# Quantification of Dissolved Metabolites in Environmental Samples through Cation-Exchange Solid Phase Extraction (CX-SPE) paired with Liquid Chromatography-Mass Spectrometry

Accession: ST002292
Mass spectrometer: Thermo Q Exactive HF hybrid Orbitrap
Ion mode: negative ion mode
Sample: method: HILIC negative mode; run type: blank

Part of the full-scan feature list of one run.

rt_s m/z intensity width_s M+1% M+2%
135 166.081 1.6e5 5 - -
135 115.039 1.5e5 8 - -
135 153.981 1.4e5 9 - -
135 160.076 1.2e5 12 - -
135 315.182 1.1e5 5 - -
135 227.093 1.1e5 42 - -
135 385.094 9.0e4 4 - -
135 218.547 8.8e4 6 - -
135 224.050 8.5e4 6 - -
135 220.098 8.5e4 9 - -
135 205.025 8.4e4 6 - -
135 217.060 8.2e4 4 - -
135 127.051 8.1e4 9 - -
135 139.039 8.0e4 4 - -
135 207.066 7.7e4 6 - -
135 178.087 7.6e4 6 - -
135 122.060 7.1e4 9 - -
135 147.056 7.0e4 7 - -
135 230.083 6.1e4 6 - -
135 186.031 5.8e4 5 - -
135 214.109 5.8e4 7 - -
135 176.071 5.7e4 7 - -
135 187.134 5.0e4 4 - -
135 116.071 4.7e4 6 - -
135 138.055 4.7e4 10 - -
135 303.124 4.7e4 6 - -
135 215.129 4.4e4 7 - -
135 269.104 4.1e4 13 - -
135 163.076 4.1e4 14 - -
136 164.071 3.2e5 5 - -
136 213.015 2.7e5 12 - -
136 233.103 2.7e5 3 - -
136 123.044 2.6e5 5 - -
136 127.039 2.6e5 5 - -
136 197.024 2.6e5 6 - -
136 226.109 2.6e5 6 - -
136 131.071 2.5e5 4 - -
136 61.002 2.5e5 4 - -
136 264.088 2.4e5 6 - -
136 361.224 2.3e5 4 - -
136 241.145 2.2e5 5 - -
136 150.055 2.2e5 5 - -
136 172.040 1.8e5 4 - -
136 244.098 1.8e5 4 - -
136 178.051 1.7e5 6 - -
136 172.098 1.7e5 5 - -
136 208.061 1.6e5 6 - -
136 199.769 1.6e5 4 - -
136 136.040 1.5e5 7 - -
136 125.060 1.5e5 6 - -
136 127.076 1.4e5 11 - -
136 201.077 1.3e5 10 - -
136 113.023 1.3e5 5 - -
136 141.055 1.3e5 5 - -
136 113.060 1.3e5 11 - -
136 158.082 1.2e5 5 - -
136 185.045 1.2e5 16 - -
136 215.525 1.2e5 5 - -
136 83.049 1.1e5 4 - -
136 181.050 1.1e5 4 - -
136 167.071 1.0e5 5 - -
136 180.052 9.0e4 11 - -
136 242.086 8.7e4 4 - -
136 111.044 8.7e4 6 - -
136 211.081 8.6e4 5 - -
136 153.031 8.1e4 8 - -
136 218.082 7.8e4 6 - -
136 254.013 7.7e4 7 - -
136 97.065 7.4e4 7 - -
136 211.061 6.9e4 6 - -
136 240.089 6.9e4 8 - -
136 151.076 6.3e4 12 - -
136 231.088 6.2e4 5 - -
136 180.066 6.1e4 10 - -
136 241.072 6.0e4 10 - -
136 209.082 5.8e4 8 - -
136 175.097 5.8e4 4 - -
136 126.055 5.4e4 7 - -
136 213.113 5.3e4 7 - -
136 276.125 5.2e4 6 - -
136 183.012 4.4e4 5 - -
136 181.062 4.2e4 6 - -
136 392.110 3.3e5 5 33 -
136 187.097 2.9e5 6 - -
136 170.004 2.8e5 5 - -
136 214.002 2.7e5 5 29 -
136 437.108 2.6e5 6 24 -
136 119.024 1.8e5 12 - -
136 170.082 1.3e5 7 - -
136 203.093 1.3e5 6 - -
136 121.577 1.1e5 4 - -
136 171.029 1.1e5 6 - -
136 202.020 9.7e4 7 - -
136 148.076 9.6e4 5 - -
136 99.044 9.6e4 16 - -
136 275.130 8.7e4 4 - -
136 108.045 8.3e4 8 - -
136 188.046 8.1e4 4 - -
136 155.107 6.5e4 4 - -
136 98.948 6.1e4 6 - -
136 236.057 6.0e4 6 - -
136 212.131 5.6e4 10 - -
136 317.140 5.5e4 8 - -
136 254.104 4.8e4 14 - -
136 109.029 4.4e4 21 - -
137 312.172 1.9e5 6 - -
137 167.053 1.7e5 48 - -
137 143.034 1.4e5 17 - -
137 140.071 1.3e5 20 - -
137 196.065 9.9e4 9 - -
137 268.062 7.7e4 6 - -
137 188.035 7.5e4 13 - -
137 247.098 7.2e4 7 - -
137 215.010 4.4e4 17 - -
138 227.129 1.6e5 12 - -
139 61.997 3.1e5 7 - -
139 420.171 8.8e4 23 - -
139 88.987 7.3e4 27 - -
140 334.033 7.6e4 7 - -
140 283.058 5.0e4 8 - -
141 156.066 9.2e4 17 - -
141 111.008 4.7e4 40 - -
142 147.067 2.8e5 5 - -
142 66.009 2.4e5 5 - -
142 175.062 1.9e5 5 - -
142 162.067 1.8e5 4 - -
142 177.078 1.7e5 5 - -
142 123.067 1.6e5 5 - -
142 108.019 1.4e5 5 - -
142 152.046 8.0e4 6 - -
142 378.146 6.5e4 68 - -
142 135.030 6.2e4 5 - -
142 156.056 5.9e4 7 - -
142 61.003 5.8e4 7 - -
142 281.249 4.3e4 6 - -
143 149.046 1.8e5 5 - -
143 104.024 8.7e4 6 - -
143 133.991 8.7e4 14 - -
143 61.036 6.0e4 23 - -
143 162.960 5.7e4 95 - -
143 76.003 4.4e4 14 - -
144 117.928 4.6e4 64 - -
145 100.985 3.0e5 212 - -
145 261.114 6.7e4 19 - -
146 114.935 2.4e5 7 - -
146 151.006 1.1e5 19 - -
148 178.054 5.4e4 49 - -
149 156.996 1.7e5 20 - -
149 170.101 6.0e4 24 - -
149 61.001 3.3e5 12 - -
154 201.012 8.2e4 17 - -
154 107.049 4.2e4 10 - -
155 170.061 2.9e5 27 - -
155 210.060 1.9e5 24 - -
155 167.997 9.1e4 21 - -
155 157.012 4.8e4 23 - -
155 133.086 4.7e4 8 - -
157 116.025 3.4e5 4 - -
157 175.062 3.3e5 4 - -
157 144.056 3.2e5 4 - -
157 146.072 3.2e5 4 - -
157 173.083 3.0e5 11 - -
157 162.078 2.7e5 4 - -
157 89.014 2.5e5 4 - -
157 135.067 2.5e5 13 - -
157 198.079 2.4e5 4 - -
157 121.040 2.2e5 8 - -
157 185.083 2.1e5 11 - -
157 119.061 2.1e5 4 - -
157 225.090 2.0e5 4 - -
157 190.073 1.9e5 4 - -
157 184.062 1.9e5 4 - -
157 202.073 1.9e5 4 - -
157 133.040 1.8e5 4 - -
157 161.046 1.8e5 7 - -
157 173.046 1.8e5 10 - -
157 160.051 1.8e5 11 - -
157 216.089 1.8e5 4 - -
157 174.078 1.7e5 4 - -
157 161.083 1.7e5 4 - -
157 183.067 1.7e5 4 - -
157 158.072 1.7e5 5 - -
157 156.056 1.6e5 5 - -
157 210.078 1.6e5 4 - -
157 142.040 1.5e5 5 - -
157 115.029 1.4e5 4 - -
157 135.056 1.4e5 11 - -
157 191.094 1.3e5 4 - -
157 228.089 1.3e5 14 - -
157 158.047 1.2e5 12 - -
157 224.094 1.1e5 4 - -
157 201.089 1.1e5 15 - -
157 174.067 1.1e5 4 - -
157 151.062 1.1e5 5 - -
157 227.105 1.0e5 6 - -
157 211.074 1.0e5 20 - -
157 243.100 1.0e5 8 - -
157 176.083 1.0e5 11 - -
157 164.046 9.4e4 13 - -
157 230.105 8.5e4 4 - -
157 146.047 8.4e4 20 - -
157 199.062 8.3e4 5 - -
157 147.031 8.0e4 8 - -
157 149.083 7.7e4 4 - -
157 197.083 7.3e4 28 - -
157 212.133 7.2e4 24 - -
157 117.045 7.1e4 29 - -
157 229.084 7.1e4 10 - -
157 241.085 6.4e4 13 - -
157 150.030 6.4e4 36 - -
157 218.105 6.1e4 26 - -
157 242.105 5.7e4 23 - -
157 158.035 5.6e4 18 - -
157 222.078 5.4e4 12 - -
157 176.094 5.2e4 29 - -
157 179.057 5.1e4 23 - -
157 223.074 4.9e4 20 - -
157 239.093 4.8e4 23 - -
157 207.050 4.8e4 36 - -
157 258.922 4.6e4 15 - -
157 193.073 4.4e4 51 - -
157 93.020 4.2e4 7 - -
157 115.050 4.1e4 40 - -
158 114.935 3.1e5 14 - -
158 61.996 3.0e5 6 - -
158 180.078 4.6e4 16 - -
159 286.913 5.4e4 21 - -
160 144.045 5.6e4 17 - -
161 255.101 6.8e4 12 - -
161 178.062 5.4e4 24 - -
161 115.014 4.3e4 21 - -
164 226.010 6.8e4 23 - -
164 61.027 6.7e4 20 - -
164 66.009 3.3e5 8 - -
164 177.078 3.0e5 12 - -
164 93.008 2.9e5 4 - -
164 111.055 2.8e5 13 - -
164 107.024 2.8e5 4 - -
164 95.024 2.8e5 5 - -
164 123.067 2.7e5 4 - -
164 96.056 2.7e5 5 - -
164 108.019 2.5e5 8 - -
164 138.067 2.4e5 4 - -
164 162.067 2.4e5 8 - -
164 108.056 2.4e5 5 - -
164 149.046 2.2e5 4 - -
164 134.072 2.0e5 5 - -
164 67.029 1.9e5 4 - -
164 89.014 1.6e5 8 - -
164 69.008 1.5e5 5 - -
164 104.024 1.5e5 4 - -
164 94.040 1.2e5 4 - -
164 204.089 1.1e5 8 - -
164 135.031 9.5e4 4 - -
164 84.019 8.6e4 20 - -
164 137.046 8.5e4 17 - -
164 199.074 8.0e4 19 - -
164 120.019 7.4e4 11 - -
164 139.051 7.3e4 24 - -
164 187.073 5.4e4 30 - -
164 172.051 4.4e4 7 - -
164 139.062 4.2e4 8 - -
165 65.997 2.2e5 5 - -
165 160.062 1.1e5 9 - -
165 76.003 6.4e4 9 - -
165 191.057 5.7e4 28 - -
165 94.004 5.2e4 28 - -
165 88.039 4.9e4 25 - -
165 205.073 4.9e4 17 - -
166 112.998 6.4e4 52 - -
168 166.957 7.3e4 41 - -
168 249.023 6.1e4 7 - -
169 140.985 4.7e4 67 - -
170 312.012 7.7e4 27 - -
170 250.145 5.2e4 40 - -
170 269.104 4.5e4 32 - -
170 379.139 4.3e4 11 - -
171 145.040 6.5e4 21 - -
171 153.030 6.0e4 22 - -
171 241.051 4.7e4 15 - -
172 61.996 3.1e5 13 - -
172 132.867 2.8e5 15 - -
172 348.870 5.7e4 10 - -
173 123.901 2.9e5 14 - -
173 134.864 1.8e5 17 - -
173 272.019 1.5e5 161 - -
173 125.899 1.5e5 8 - -
173 346.873 8.4e4 9 - -
173 212.019 7.6e4 22 - -
173 121.059 5.5e4 11 - -
173 170.046 4.6e4 8 - -
173 130.930 4.4e4 8 - -
174 339.905 2.0e5 11 - -
174 95.951 1.8e5 9 - -
174 61.116 1.7e5 12 - -
174 169.834 1.3e5 12 - -
174 128.034 8.6e4 35 - -
174 136.862 8.0e4 10 - -
174 136.998 6.5e4 8 - -
174 143.993 6.3e4 7 - -
174 175.924 5.3e4 7 - -
174 127.896 5.1e4 18 - -
174 205.018 4.2e4 26 - -
175 121.954 1.9e5 9 - -
175 173.927 1.2e5 10 - -
175 140.965 1.1e5 6 - -
175 167.836 1.1e5 17 - -
175 196.064 8.1e4 7 - -
175 171.831 8.1e4 15 - -
175 61.027 7.9e4 27 - -
175 96.044 6.3e4 19 - -
175 81.952 4.5e4 7 - -
175 252.101 4.2e4 7 - -
175 269.249 4.2e4 15 - -
176 93.972 2.5e5 9 - -
176 205.042 6.1e4 17 - -
176 101.035 4.7e4 42 - -
176 158.035 4.1e4 13 - -
176 242.105 4.1e4 8 - -
177 104.993 3.2e5 7 - -
177 90.009 2.8e5 6 - -
177 127.003 5.6e4 15 - -
177 189.089 4.3e4 22 - -
178 153.981 9.6e4 10 - -
178 103.039 4.4e4 11 - -
178 201.023 1.0e5 14 - -
178 127.076 5.0e4 35 - -
178 326.188 4.7e4 48 - -
180 204.034 1.1e5 54 - -
180 157.991 4.9e4 21 - -
180 258.922 4.9e4 22 - -
181 61.996 2.7e5 4 - -
181 210.079 1.4e5 12 - -
181 123.067 1.3e5 5 - -
181 229.084 4.3e4 13 - -
182 122.035 2.8e5 5 - -
182 134.072 1.5e5 9 - -
182 137.046 6.2e4 9 - -
182 227.192 4.7e4 11 - -
182 136.942 4.3e4 9 - -
182 132.020 4.2e4 12 - -
185 108.021 4.5e4 15 - -
186 215.002 6.9e4 8 - -
187 123.067 1.9e5 8 - -
187 167.053 1.1e5 7 - -
187 229.018 9.2e4 24 - -
187 211.074 6.5e4 11 - -
187 99.055 5.6e4 64 - -
187 205.073 5.4e4 9 - -
187 172.070 4.9e4 30 - -
187 167.035 4.5e4 12 - -
187 251.106 4.1e4 28 - -
188 128.054 1.0e5 14 - -
188 169.053 8.9e4 21 - -
188 265.149 6.9e4 38 - -
188 198.041 5.6e4 18 - -
188 228.205 4.6e4 18 - -
188 111.008 4.5e4 9 - -
189 209.009 4.6e4 22 - -
189 201.089 4.5e4 5 - -
189 265.158 4.4e4 77 - -
190 122.035 2.2e5 5 - -
190 252.101 4.4e4 9 - -
191 61.002 1.4e5 4 - -
191 182.997 8.9e4 8 - -
192 88.003 8.5e4 8 - -
192 130.057 5.1e4 10 - -
193 126.952 1.5e5 8 - -
194 213.023 2.1e5 17 - -
194 167.053 1.2e5 10 - -
194 128.009 1.3e5 8 - -
194 91.039 5.9e4 33 - -
195 66.009 2.6e5 14 - -
195 147.031 5.1e4 11 - -
195 137.071 4.2e4 7 - -
195 180.078 4.1e4 12 - -
196 61.996 3.2e5 6 - -
196 123.067 1.7e5 5 - -
196 212.132 8.0e4 28 - -
196 93.017 4.9e4 48 - -
196 158.126 4.4e4 67 - -
197 107.037 8.4e4 14 - -
197 82.960 5.2e4 35 - -
197 185.154 4.9e4 32 - -
198 210.060 1.8e5 28 - -
198 148.070 1.4e5 21 - -
198 165.030 4.1e4 13 - -
199 138.019 2.9e5 21 10 -
199 212.019 1.3e5 28 - -
199 188.939 7.3e4 30 - -
199 188.492 4.9e4 7 - -
200 154.081 5.1e4 22 - -
200 157.012 4.1e4 58 - -
201 61.001 2.8e5 5 - -
201 136.040 8.0e4 14 - -
201 154.050 5.0e4 31 - -
202 229.145 7.4e4 37 - -
202 227.185 6.4e4 31 - -
202 228.070 5.7e4 75 - -
203 181.014 5.0e4 7 - -
